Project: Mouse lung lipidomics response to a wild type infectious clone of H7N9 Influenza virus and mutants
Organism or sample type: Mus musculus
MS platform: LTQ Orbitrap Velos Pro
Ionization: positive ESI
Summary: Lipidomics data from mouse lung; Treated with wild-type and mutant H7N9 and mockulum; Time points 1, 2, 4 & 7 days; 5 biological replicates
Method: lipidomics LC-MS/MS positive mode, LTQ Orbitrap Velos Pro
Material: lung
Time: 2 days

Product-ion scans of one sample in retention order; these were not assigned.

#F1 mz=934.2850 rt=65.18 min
871.0364; 100
916.9916; 66
916.1626; 60
588.6301; 60
888.9286; 49
632.5312; 39
631.5408; 36
633.5894; 36
355.1527; 31
331.2416; 25
578.6576; 24
673.6396; 23
604.7401; 23
898.8003; 22
605.5916; 21
874.9640; 19
616.7153; 18
429.2335; 18

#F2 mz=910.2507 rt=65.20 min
357.0658; 100
221.0829; 84
149.0440; 83
361.0244; 81
359.0280; 64
356.0685; 60
225.0417; 54
360.0272; 54
355.0682; 51
299.0604; 46
343.0146; 45
341.0157; 42
358.0670; 37
239.0932; 36
223.0795; 36
281.0498; 32
285.0082; 31
222.0838; 31

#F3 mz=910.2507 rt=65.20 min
431.0856; 100
357.0605; 50
432.1073; 50
430.1169; 48
429.1000; 39
433.0799; 39
355.0807; 29
343.0076; 28
356.0479; 28
358.0587; 19
340.9929; 18
342.0052; 15
281.0232; 11
359.1131; 11
344.0165; 10
283.0774; 10
893.2830; 8
282.0773; 7

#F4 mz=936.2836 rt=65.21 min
918.9166; 100
429.1121; 81
870.8945; 49
355.1860; 46
656.8324; 40
846.8795; 39
431.2997; 37
606.6974; 35
676.6941; 34
842.8629; 33
573.6857; 32
638.6342; 30
878.4019; 30
679.5721; 28
577.6982; 27
824.2090; 27
877.2020; 26
357.1203; 26

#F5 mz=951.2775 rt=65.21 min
932.9650; 100
919.8508; 51
674.6924; 41
447.1132; 36
890.8834; 31
630.8633; 31
332.3766; 29
571.4219; 29
759.8199; 29
832.8168; 28
687.8167; 26
669.7512; 26
645.7889; 26
933.9167; 24
694.7294; 24
894.0499; 23
874.2192; 23
777.5712; 21

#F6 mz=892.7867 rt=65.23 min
829.8116; 100
577.6203; 67
573.5568; 54
575.5696; 28
874.8481; 27
591.5729; 20
551.5553; 19
593.5449; 16
811.8857; 14
637.6445; 13
592.5583; 11
547.4781; 11
590.5360; 10
611.5740; 10
605.6667; 9
619.5859; 8
613.6038; 8
319.2714; 8

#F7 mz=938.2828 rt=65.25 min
306.0050; 100
919.8816; 77
877.6832; 58
920.8936; 46
878.7983; 45
639.5730; 45
307.0615; 41
640.5438; 33
879.6945; 25
835.9653; 24
333.2397; 21
880.7549; 20
655.6271; 19
902.7195; 18
819.8195; 17
656.5940; 16
838.7565; 15
843.6521; 15

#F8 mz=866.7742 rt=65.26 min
184.0722; 100
274.2153; 5

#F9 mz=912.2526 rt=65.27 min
431.0897; 100
912.2484; 91
433.0786; 91
432.0811; 89
357.0557; 62
430.1483; 39
358.0528; 36
434.0627; 34
343.0024; 32
359.0425; 31
356.0431; 28
429.1030; 22
343.9863; 21
345.0117; 20
355.0678; 18
435.0579; 16
283.0038; 16
342.0066; 15

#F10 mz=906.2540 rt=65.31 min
355.0684; 100
359.0271; 89
221.0833; 63
341.0164; 52
149.0442; 48
299.0605; 47
225.0418; 42
281.0499; 35
285.0084; 34
239.0938; 31
429.0869; 28
415.0347; 16
400.9830; 14
167.0545; 11
344.9750; 9
418.9934; 9
266.9977; 4
295.1015; 4

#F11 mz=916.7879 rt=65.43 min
871.8065; 100
615.5492; 98
617.5580; 66
589.5276; 65
899.8812; 45
601.5643; 39
575.5631; 31
619.5702; 30
591.5648; 29
881.7242; 26
603.5903; 22
616.5488; 18
618.5518; 15
898.8197; 14
916.7952; 13
871.0286; 13
853.8346; 11
602.5892; 11

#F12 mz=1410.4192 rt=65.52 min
1155.0508; 100
1302.3340; 54
1392.9772; 16
981.7395; 13

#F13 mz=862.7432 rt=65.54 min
589.5246; 100
575.5363; 69
563.5278; 25
845.7905; 25
565.5448; 24
591.5525; 23
827.7717; 18
603.5758; 14
577.5742; 13
617.5376; 9
547.4803; 8
549.5328; 7
803.6615; 6
561.5905; 5
844.9850; 5

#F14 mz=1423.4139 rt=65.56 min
573.5530; 100
1363.3192; 77
847.6608; 75
875.6849; 69
876.6447; 67
822.5946; 50
575.5242; 42
832.7000; 39
850.6622; 31
821.8002; 31
846.7379; 27
717.6924; 27
1099.2347; 24
889.8716; 24
1165.2632; 21
1387.4711; 21
1263.1987; 17
1160.9611; 17

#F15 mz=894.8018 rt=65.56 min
184.0722; 100
317.2070; 22
637.4766; 21
611.4614; 17
613.4763; 14
575.4993; 12
319.2227; 12
638.4795; 10
612.4620; 9
577.5153; 9
549.4833; 8
293.2075; 7
614.4788; 4
639.4896; 4

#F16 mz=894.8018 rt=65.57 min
577.5665; 100
575.6058; 91
549.5406; 73
894.8014; 50
831.8245; 36
551.5516; 26
613.5312; 7
637.5375; 7
603.5737; 7
611.5074; 6
593.6013; 6
639.5526; 5
576.7460; 4

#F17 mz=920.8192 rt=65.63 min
184.0722; 100
638.4798; 50
637.4758; 22
319.2222; 17
317.2063; 13
320.2252; 12
640.4990; 11
639.4892; 8
575.5031; 6
185.0767; 6
577.5149; 5
305.2432; 4
577.7791; 4

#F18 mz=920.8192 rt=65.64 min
857.8589; 100
575.5822; 86
601.6063; 69
603.6042; 45
577.6023; 41
902.8756; 11
839.8726; 8
638.5778; 7
619.6191; 5
838.7380; 4
637.5752; 4

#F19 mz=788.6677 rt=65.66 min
772.7343; 100
184.0212; 36
600.5813; 25
492.4832; 25
602.5762; 24
490.4446; 20
771.7534; 16
491.4804; 16
489.4160; 14
494.4864; 14
754.7275; 12
599.5583; 9
601.5986; 9
493.4788; 8
574.5583; 8
518.4811; 7
648.7101; 6
572.5596; 5

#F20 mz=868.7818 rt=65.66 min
184.0723; 100

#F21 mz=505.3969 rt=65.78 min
487.4617; 100
282.9865; 42
417.2140; 26
488.4273; 22
460.3321; 20
281.0459; 19
447.2434; 15
282.1116; 12
445.3521; 11
442.3763; 10
486.6503; 9
469.4612; 9
431.4935; 8
343.1446; 8
463.6558; 7
459.3827; 7
448.3038; 6
319.1995; 6

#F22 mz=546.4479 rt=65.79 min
447.3858; 100
529.4504; 44
528.5430; 40
527.6912; 32
433.4697; 8
465.3237; 6
510.5585; 5
511.3752; 4

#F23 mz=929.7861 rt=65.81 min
911.8663; 100
871.8628; 79
869.7607; 64
631.5068; 48
630.6289; 33
870.8076; 29
893.8640; 28
897.8114; 27
673.7174; 19
912.7468; 16
645.6589; 16
604.7356; 14
866.9182; 14
884.9958; 13
602.6635; 13
603.4999; 13
615.6707; 13
647.5778; 12

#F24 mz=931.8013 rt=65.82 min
895.8300; 100
886.7672; 68
871.6355; 67
633.4803; 57
913.8373; 44
630.5109; 44
604.5796; 29
603.5509; 21
872.6354; 18
629.6107; 18
578.4972; 13
632.6686; 13
618.6173; 13
605.6305; 12
873.8627; 10
606.5973; 8
675.7335; 8
647.5629; 8

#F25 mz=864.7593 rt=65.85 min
591.5332; 100
577.5627; 24
565.5359; 23
549.5386; 20
619.5785; 16
593.5426; 15
847.7384; 13
805.7201; 7
592.1733; 5
551.5769; 4

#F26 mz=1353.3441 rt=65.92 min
429.1307; 100
371.0985; 68
445.1630; 64
355.1344; 63
341.0137; 43
372.1121; 42
446.0735; 38
520.2306; 35
356.3229; 32
430.1573; 30
503.2103; 21
1335.2938; 20
415.1673; 19
281.0360; 18
342.1015; 18
504.1809; 13
1051.2015; 13
1299.1731; 10

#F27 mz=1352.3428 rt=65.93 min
355.1150; 100
371.1639; 77
341.0223; 70
429.1861; 62
445.1598; 50
1334.2170; 33
503.2217; 23
281.0409; 15
325.1036; 14
519.2876; 13
1249.8210; 9
1264.6287; 8
1278.2777; 7
869.7490; 6
435.8124; 6
1292.2448; 6
1308.1490; 5
889.3756; 5

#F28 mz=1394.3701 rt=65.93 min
764.4923; 100
1175.8448; 99
1377.4181; 85
1052.9854; 65
547.5323; 64
559.6328; 56
1333.5095; 34
952.7373; 33
1351.7542; 30

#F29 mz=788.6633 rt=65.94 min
601.5685; 100
184.0268; 93
771.7080; 73
489.4648; 35
549.5435; 32
491.4875; 29
647.7776; 20
547.5269; 19
603.5929; 19
573.5276; 17
770.7991; 13
493.5435; 12
753.7096; 11
575.6768; 10
517.5017; 10
602.2299; 6
769.7865; 6
515.4464; 6

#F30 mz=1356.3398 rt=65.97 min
1200.1830; 100
1296.4315; 49
944.6394; 48
1099.0322; 38
1099.7478; 35
1298.3850; 32
1228.0826; 30
1080.0413; 11

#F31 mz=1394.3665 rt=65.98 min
821.6328; 100
847.4005; 61
1376.3809; 55
1332.2781; 43
836.0315; 41
1146.2047; 32
1106.8745; 30
1097.9255; 28
1234.5653; 25
1336.4054; 23
550.7242; 22
1334.2225; 22
996.6143; 20
1175.2054; 18
849.7643; 12
1184.2780; 12
601.6547; 12
502.4515; 10

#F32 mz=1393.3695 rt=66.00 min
1333.1835; 100
1187.0831; 83
781.5157; 82
1350.0538; 80
923.5621; 76
1293.0964; 72
783.7504; 72
1375.5499; 53
1000.8931; 51
308.3299; 43
1330.3850; 41
1052.9752; 31
1063.8386; 28
756.6971; 12

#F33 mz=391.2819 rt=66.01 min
279.1391; 100
148.9717; 99
113.1147; 29
167.0243; 25
261.1587; 18
373.3294; 9

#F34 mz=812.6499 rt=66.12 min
627.5634; 100
795.7015; 42
753.6915; 22
184.0493; 21
777.7838; 13
795.0765; 10
197.1185; 10
671.6418; 9
754.6580; 7
467.4641; 5
752.6542; 5
607.6669; 5
535.3926; 4
474.6738; 4

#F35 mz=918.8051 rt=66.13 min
591.5316; 100
617.5796; 89
619.5676; 56
575.5498; 37
603.6139; 28
577.6463; 26
873.9065; 23
593.5560; 22
618.6224; 18
620.4282; 7
621.7197; 7
616.6741; 6
602.7417; 6
900.7557; 5
855.7871; 5

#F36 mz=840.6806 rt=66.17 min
780.7054; 100
823.7855; 49
781.6842; 35
795.6914; 34
197.0351; 30
655.6444; 23
545.5364; 17
597.5991; 10
599.5081; 10
543.5052; 10
779.8359; 9
569.5582; 7
823.0437; 7
601.6312; 7
573.5101; 6
595.5354; 5
527.5666; 5
793.6823; 5

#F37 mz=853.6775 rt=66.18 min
712.7094; 100
794.6055; 56
810.6631; 23
835.8191; 11
597.6632; 10
711.7753; 7
184.0625; 7
836.8401; 6
577.6735; 6
834.8849; 5
670.6708; 4
571.6243; 4

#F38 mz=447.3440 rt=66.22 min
289.1017; 100
141.0879; 68
307.1783; 32
85.1186; 18
99.0975; 16
431.1166; 7
148.9405; 6

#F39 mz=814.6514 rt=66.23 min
797.7509; 100
184.0108; 92
575.5454; 61
629.5791; 39
493.4807; 32
796.7986; 26
573.6210; 19
547.5572; 18
599.6227; 15
543.5493; 14
521.5345; 13
517.5237; 12
571.5615; 11
673.7876; 10
515.4657; 9
569.5681; 9
519.6074; 8
185.0307; 8

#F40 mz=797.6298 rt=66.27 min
797.6310; 100
197.0796; 77
184.0722; 48
198.0831; 28
199.0845; 5
109.1007; 4
135.1159; 3
95.0853; 3
196.0715; 3

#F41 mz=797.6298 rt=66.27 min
197.0761; 100
765.7159; 52
198.0587; 45
738.6936; 39
779.7432; 35
766.7623; 23
656.6606; 22
184.0504; 21
600.6067; 19
715.6354; 15
599.6998; 15
764.8206; 14
614.7209; 14
714.7516; 13
237.0974; 13
737.6874; 11
741.6306; 10
601.6973; 10

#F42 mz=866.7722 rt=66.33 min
849.7812; 100
593.5721; 65
592.5848; 46
571.5699; 28
595.6357; 23
579.6864; 14
591.6201; 13
566.5790; 12
578.6605; 12
567.6299; 11
577.5344; 10
565.5300; 10
569.5998; 10
551.6549; 8
597.6249; 7
848.9034; 7
831.8455; 7
807.6897; 6

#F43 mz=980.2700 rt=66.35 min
299.0604; 100
359.0270; 99
355.0679; 98
221.0831; 85
149.0441; 84
281.0497; 81
225.0417; 61
341.0162; 55
415.0349; 43
285.0080; 38
239.0939; 34
429.0870; 24
344.9748; 19
167.0544; 15
400.9833; 13
418.9937; 8
266.9971; 7
295.1031; 6

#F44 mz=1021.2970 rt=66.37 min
1002.9960; 100
641.7224; 53
1004.1354; 50
839.8599; 34
613.6270; 31
962.0939; 28
959.9985; 22
630.7408; 22
660.0067; 20
654.7244; 19
890.9420; 19
945.7686; 17
633.4994; 16
656.3107; 16
976.3362; 14
459.9950; 14
961.2986; 13
733.7290; 13

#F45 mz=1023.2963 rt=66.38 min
1005.1743; 100
1006.0704; 83
947.9297; 52
995.1135; 35
918.0743; 32
758.7295; 31
991.9373; 28
315.1866; 25
683.8783; 24
901.1248; 24
941.7513; 22
837.8630; 22
987.2368; 20
766.6462; 17
922.2191; 17
923.3090; 17
461.1411; 16
764.8894; 16

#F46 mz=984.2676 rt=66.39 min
149.0440; 100
221.0830; 72
299.0602; 72
357.0656; 56
361.0237; 54
355.0681; 50
281.0498; 50
225.0415; 48
301.0575; 48
359.0272; 48
300.0605; 42
360.0274; 38
343.0143; 36
239.0934; 35
283.0467; 34
356.0684; 34
282.0496; 29
222.0837; 29

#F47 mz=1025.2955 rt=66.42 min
1007.9263; 100
879.8108; 33
995.6838; 29
414.1487; 25
965.0411; 23
924.1157; 22
796.8787; 17
923.3253; 17
655.7551; 17
866.7611; 17
837.9395; 16
743.5492; 16
966.9961; 14
910.1276; 14
731.4510; 13
964.3033; 11
266.9631; 11
990.0626; 10

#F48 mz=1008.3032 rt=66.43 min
990.0918; 100
991.0360; 73
429.1701; 38
503.2528; 36
963.0338; 31
725.4443; 30
875.5867; 24
281.1290; 21
839.9674; 20
720.8477; 20
832.1260; 20
920.0381; 19
981.0167; 18
977.0629; 17
896.8689; 15
895.9824; 15
813.6849; 14
430.2537; 14

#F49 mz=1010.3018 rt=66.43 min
993.8124; 100
931.7955; 99
993.0098; 80
729.6038; 78
947.0688; 64
808.4773; 59
617.2042; 58
922.6082; 49
343.3047; 48
504.2574; 46
779.8486; 45
991.9508; 44
864.7943; 40
281.1407; 39
429.1071; 38
966.8228; 37
221.1379; 35
475.4431; 35

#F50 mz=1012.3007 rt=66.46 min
995.0520; 100
994.1517; 100
965.6924; 35
901.1033; 28
756.9454; 24
865.8235; 23
979.9381; 21
954.1412; 20
953.0955; 20
956.5607; 20
895.0559; 19
923.9469; 19
506.0767; 18
875.6243; 17
412.4395; 17
911.7383; 17
605.6127; 17
776.9913; 16

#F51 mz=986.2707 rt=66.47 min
149.0440; 100
221.0827; 70
301.0574; 69
357.0659; 62
361.0240; 60
283.0467; 57
225.0413; 52
299.0603; 48
223.0797; 48
151.0409; 47
362.0235; 43
300.0609; 43
227.0377; 42
358.0664; 41
343.0133; 39
360.0271; 36
281.0494; 36
222.0834; 35

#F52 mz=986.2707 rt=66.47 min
431.0976; 100
282.9936; 92
432.0914; 85
433.0925; 83
507.1246; 83
506.1077; 71
505.1228; 68
357.0465; 62
281.0112; 57
282.0275; 53
343.0039; 49
430.1418; 44
284.0150; 35
434.0853; 34
429.1004; 33
969.2325; 33
508.1165; 32
358.0803; 31

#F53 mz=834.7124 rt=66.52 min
575.5862; 100
549.5315; 80
603.5778; 34
577.5387; 29
817.8253; 8
561.4749; 8
774.5907; 6
775.6631; 5

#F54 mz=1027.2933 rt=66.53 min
1009.1847; 100
1010.0886; 32
997.8850; 30
922.7095; 29
909.6320; 24
930.7969; 23
638.6542; 23
927.2039; 20
327.2638; 17
401.4239; 17
707.6577; 16
991.0288; 16
965.2510; 15
965.9988; 15
811.0831; 13
503.1603; 13
750.9282; 13
372.1781; 12

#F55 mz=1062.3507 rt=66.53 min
1044.4182; 100
1043.8075; 95
1045.3448; 91
427.6744; 69
605.5682; 67
655.7429; 63
1002.2205; 59
951.7969; 59
899.9202; 57
916.8314; 56
590.6147; 55
901.1990; 53
822.8202; 49
998.9608; 49
804.6631; 45
459.4866; 44
431.4210; 43
837.8156; 43

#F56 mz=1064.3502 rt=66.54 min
1046.0914; 100
1047.1156; 58
627.6504; 38
1004.0887; 37
655.8076; 24
923.8492; 22
903.5465; 21
684.7339; 20
837.7976; 19
1004.7708; 18
990.7151; 18
656.7998; 17
1007.8331; 17
729.2375; 17
628.7999; 15
311.8873; 15
644.7328; 15
629.4866; 15

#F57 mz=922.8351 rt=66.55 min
922.8428; 100
577.5579; 58
603.5994; 29
837.7690; 18
859.8203; 17
640.5631; 14
639.5526; 7
642.5537; 3
905.0376; 3
575.6570; 2
319.2510; 2

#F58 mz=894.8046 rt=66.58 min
184.0722; 100
319.2219; 9
613.4775; 8
639.4929; 8
274.2148; 5
293.2074; 5

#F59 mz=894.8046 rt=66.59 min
577.6047; 100
877.8492; 82
613.5883; 80
639.6099; 74
621.6234; 48
579.7618; 27
319.2524; 23
603.6093; 22
595.6093; 22
612.6178; 22
859.9553; 20
593.6069; 20
597.5860; 19
599.6716; 18
575.6221; 17
578.6622; 16
620.7040; 14
641.6462; 14

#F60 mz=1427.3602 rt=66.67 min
851.5822; 100
577.6187; 58
1054.0885; 12
974.0251; 10
1410.1169; 7
1369.5265; 6
575.7784; 6

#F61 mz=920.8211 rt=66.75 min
619.6025; 100
603.5995; 98
577.5411; 79
593.5626; 36
605.6681; 31
857.8759; 28
575.6138; 24
618.5280; 19
902.8942; 17
875.8206; 16
620.5609; 16
838.8988; 14
573.5554; 14
601.5629; 14
621.6426; 14
835.7224; 12
604.5674; 12
591.4644; 11

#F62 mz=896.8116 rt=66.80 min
551.5470; 100
577.5698; 86
615.5500; 74
641.5945; 70
613.5604; 44
579.5919; 44
639.5250; 37
640.5215; 33
614.6240; 33
321.2350; 30
625.5975; 29
838.7521; 26
578.5908; 25
878.8578; 23
833.8179; 20
549.5883; 16
617.5282; 15
879.7739; 15

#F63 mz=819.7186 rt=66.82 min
184.0724; 100
185.0760; 25
186.0772; 13
124.9997; 4

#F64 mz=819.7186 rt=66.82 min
802.7836; 100
801.8048; 76
184.0066; 52
521.5792; 36
575.5707; 27
547.5118; 26
576.5969; 22
522.5048; 21
520.5089; 21
546.5222; 18
184.9850; 17
601.5815; 15
548.5678; 14
602.5996; 13
519.4871; 12
574.6484; 12
600.6771; 10
784.7738; 10

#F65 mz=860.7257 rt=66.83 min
575.5527; 100
603.5909; 57
604.5813; 44
578.5516; 35
843.7867; 25
577.5406; 20
825.7209; 15
842.8802; 12
601.5599; 11
576.5843; 7
587.4478; 7
841.9653; 5
529.5306; 4

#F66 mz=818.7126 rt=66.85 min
801.7965; 100
800.8517; 57
184.0432; 39
520.5308; 34
521.5276; 28
546.5254; 23
574.5585; 22
547.5322; 21
601.5795; 21
575.5815; 20
600.6112; 20
519.5052; 19
545.4976; 11
573.6097; 10
783.7893; 9
185.0659; 7
518.5624; 6
782.7654; 6

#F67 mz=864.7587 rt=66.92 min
591.5689; 100
577.6167; 51
847.7518; 49
549.5715; 30
551.5734; 26
805.7078; 24
575.5659; 22
547.5587; 16
829.8141; 13
565.5517; 8
563.6202; 8
573.6450; 8
593.6682; 5
605.5718; 5

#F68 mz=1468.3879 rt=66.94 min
734.7635; 100
635.6974; 36
1451.6339; 31
895.6719; 28
875.4457; 25
1336.1412; 25
1433.3228; 15
1408.9948; 14
885.6078; 13
1415.1565; 13
847.7599; 9
735.3926; 7
600.5502; 7
877.5378; 7

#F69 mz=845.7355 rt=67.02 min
828.8091; 100
573.5601; 16
548.5428; 16
827.7535; 16
574.5567; 14
547.5443; 14
549.5391; 12
589.5413; 12
810.8314; 11
601.5975; 10
602.6096; 9
546.5768; 9
572.5605; 8
550.5466; 8
617.5925; 7
704.6788; 5
600.6669; 5
184.0718; 4

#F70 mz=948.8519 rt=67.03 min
603.6053; 100
885.8870; 47
601.5755; 31
605.6083; 18
948.8611; 14
621.6483; 5
930.9785; 4

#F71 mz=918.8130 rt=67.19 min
619.5981; 100
901.7880; 45
603.6245; 41
617.5880; 35
577.7173; 25
597.5789; 20
599.5839; 19
621.5631; 11
591.5994; 11
883.8593; 8
873.8928; 6
623.5775; 5
620.5381; 5

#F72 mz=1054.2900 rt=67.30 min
355.0680; 100
221.0830; 87
149.0440; 84
299.0600; 78
281.0496; 62
359.0266; 58
225.0416; 52
356.0682; 46
239.0936; 46
285.0081; 39
341.0163; 35
360.0268; 28
300.0602; 25
415.0356; 25
222.0829; 18
342.0157; 16
282.0493; 16
167.0543; 16

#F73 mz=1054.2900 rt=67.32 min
355.0680; 100
299.0602; 72
221.0830; 68
149.0441; 58
359.0268; 56
281.0497; 53
225.0416; 46
285.0081; 35
239.0935; 35
341.0161; 33
415.0345; 28
344.9746; 16
167.0545; 14
400.9826; 11
429.0862; 11
418.9926; 6
266.9978; 5
295.1015; 4

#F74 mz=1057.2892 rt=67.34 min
149.0441; 100
221.0832; 95
299.0604; 94
355.0682; 90
356.0687; 69
225.0418; 66
281.0500; 64
359.0270; 59
357.0659; 53
239.0937; 50
300.0609; 45
285.0083; 44
360.0277; 35
301.0576; 35
341.0161; 33
282.0500; 32
361.0243; 31
222.0840; 30
